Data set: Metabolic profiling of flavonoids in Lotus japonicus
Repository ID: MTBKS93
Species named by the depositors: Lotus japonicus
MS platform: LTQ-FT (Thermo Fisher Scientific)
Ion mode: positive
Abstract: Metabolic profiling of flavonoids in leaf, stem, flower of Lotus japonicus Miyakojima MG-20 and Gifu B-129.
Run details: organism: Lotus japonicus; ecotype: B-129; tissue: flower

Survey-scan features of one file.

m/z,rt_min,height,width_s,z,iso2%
815.9915,39.77,9.5e3,28,-,-
306.3956,39.77,5.7e3,21,-,-
950.1191,39.77,5.6e3,23,-,-
294.2640,39.81,1.6e4,25,-,-
551.3368,39.81,7.5e3,28,-,-
224.5576,39.81,6.6e3,28,-,-
374.8980,39.88,1.8e4,156,-,-
697.3080,39.88,9.6e3,16,-,-
405.2084,39.92,2.0e4,47,2,-
260.1128,39.92,1.6e4,19,-,-
540.9466,39.92,1.1e4,30,-,-
236.1839,39.92,8.1e3,41,-,-
224.5550,39.96,3.6e4,12,-,-
294.2640,39.96,1.8e4,48,-,-
436.0863,39.96,1.6e4,25,-,-
570.3250,39.96,1.3e4,30,-,-
665.2997,39.96,7.9e3,9,-,-
229.1411,39.96,5.5e3,12,-,-
224.1856,40.00,9.1e3,32,-,-
1146.7561,40.00,8.9e3,23,-,-
970.4442,40.00,6.4e3,14,-,-
436.2907,40.04,2.4e4,9,-,-
388.1603,40.04,2.4e4,16,-,-
923.0959,40.04,2.3e4,16,-,-
895.6607,40.04,1.5e4,9,-,-
886.2044,40.04,1.2e4,16,-,-
218.0465,40.04,1.2e4,18,-,-
817.9901,40.04,9.7e3,18,-,-
562.3674,40.04,6.7e3,14,-,-
367.2374,40.04,4.6e3,21,-,-
1217.1932,40.08,3.1e4,21,-,-
1043.3660,40.08,2.8e4,21,1,-
218.0478,40.08,1.9e4,21,-,-
457.0676,40.08,1.5e4,23,-,-
303.0513,40.08,1.4e4,11,-,-
535.2515,40.08,8.5e3,18,-,-
297.0542,40.08,8.1e3,16,-,-
297.0513,40.08,7.2e3,18,-,-
445.5801,40.12,3.6e4,18,2,-
671.1087,40.12,3.3e4,18,2,-
435.1018,40.12,2.3e4,21,-,-
445.5750,40.12,1.8e4,18,2,-
931.0914,40.12,1.7e4,14,-,-
613.3211,40.12,1.5e4,25,-,-
756.2717,40.12,1.5e4,14,-,-
848.2974,40.12,1.2e4,14,-,-
454.0659,40.12,1.1e4,21,-,-
665.2822,40.12,1.0e4,21,-,-
375.2301,40.12,8.9e3,55,-,-
446.0760,40.12,8.8e3,11,-,-
228.5355,40.12,7.2e3,21,-,-
203.0950,40.12,5.3e3,32,-,-
303.0498,40.15,3.2e4,16,-,-
1027.4566,40.15,1.5e4,28,2,-
228.5372,40.15,8.5e3,21,-,-
367.2336,40.15,6.5e3,23,-,-
534.2483,40.19,3.0e4,35,-,-
704.2819,40.19,1.9e4,12,-,-
1218.1970,40.19,1.8e4,18,-,-
1126.6443,40.19,1.1e4,79,-,-
1119.6840,40.19,1.1e4,37,-,-
609.1000,40.19,9.7e3,21,-,-
1124.6120,40.23,2.0e4,39,-,-
260.1128,40.23,1.8e4,18,-,-
563.1763,40.23,1.5e4,14,-,-
563.3447,40.23,1.0e4,42,-,-
559.3542,40.23,7.5e3,35,-,-
559.8642,40.23,7.4e3,35,-,-
375.2340,40.23,6.3e3,30,-,-
1123.5487,40.23,6.3e3,18,-,-
224.7350,40.27,5.3e3,25,-,-
587.3039,40.31,1.1e4,9,-,-
1123.8097,40.31,8.1e3,39,-,-
281.1703,40.35,8.7e3,81,-,-
905.1476,40.38,1.9e4,11,-,-
366.1754,40.38,1.7e4,9,-,-
217.5477,40.38,1.5e4,9,-,-
480.1221,40.38,5.6e3,21,-,-
909.1742,40.42,2.6e4,14,2,-
685.1240,40.42,2.2e4,9,-,-
1245.2251,40.42,2.1e4,11,-,-
449.0853,40.42,1.4e4,20,-,-
235.5434,40.42,9.0e3,9,-,-
983.4467,40.42,8.9e3,11,-,-
959.1228,40.46,3.6e4,20,1,-
471.0827,40.46,3.4e4,27,1,-
225.0541,40.46,2.5e4,20,-,-
818.9820,40.46,2.2e4,20,-,-
1058.3855,40.46,2.0e4,23,-,-
235.5447,40.46,1.4e4,25,-,-
919.1440,40.46,1.3e4,18,-,-
306.4007,40.46,1.3e4,20,3,-
306.3981,40.46,1.1e4,18,3,-
663.2864,40.50,2.5e4,20,-,-
459.5902,40.50,2.3e4,20,2,-
378.0300,40.50,1.8e4,11,-,-
366.1760,40.50,1.7e4,14,-,-
449.1248,40.50,1.6e4,18,-,-
449.0878,40.50,1.6e4,14,-,-
458.0924,40.50,1.4e4,16,-,-
